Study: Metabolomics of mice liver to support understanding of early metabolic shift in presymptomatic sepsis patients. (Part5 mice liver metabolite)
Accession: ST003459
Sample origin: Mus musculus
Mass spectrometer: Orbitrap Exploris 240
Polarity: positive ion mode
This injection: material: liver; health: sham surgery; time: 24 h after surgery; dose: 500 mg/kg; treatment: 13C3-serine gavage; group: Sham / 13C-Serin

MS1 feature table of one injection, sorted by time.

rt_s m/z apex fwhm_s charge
273 381.159 8.4e5 3 1
273 289.112 4.2e5 3 2
273 251.106 3.3e5 3 -
273 154.025 2.4e5 3 -
273 208.653 2.4e5 3 -
273 288.608 2.2e5 3 -
273 416.298 1.9e5 4 -
273 260.095 1.6e5 3 -
274 317.218 7.6e5 3 -
274 175.023 4.7e5 3 -
274 252.965 3.1e5 3 -
275 360.188 2.4e5 2 -
275 310.140 1.5e6 3 -
275 229.118 9.1e5 3 1
275 197.090 3.2e5 2 -
275 290.135 2.4e5 4 -
275 307.169 1.7e5 3 -
275 143.081 1.7e5 3 -
275 272.124 1.6e5 3 -
276 104.071 1.5e6 3 -
276 344.147 1.3e6 3 -
276 283.129 1.1e6 3 -
276 262.140 1.0e6 3 1
276 86.096 7.1e5 8 -
276 392.915 1.7e5 2 -
277 511.128 1.6e6 3 -
277 117.959 1.1e6 8 -
277 345.002 5.1e5 3 -
277 283.033 5.0e5 3 -
277 133.050 3.9e5 3 -
277 215.139 2.2e5 3 -
277 444.926 2.1e5 3 -
277 266.172 2.0e5 3 -
277 468.220 1.9e5 3 -
277 150.058 4.1e5 3 1
277 241.080 3.8e5 2 -
277 402.246 2.1e5 5 -
277 120.066 1.6e5 4 -
278 90.055 7.6e5 3 -
278 69.045 4.1e5 5 -
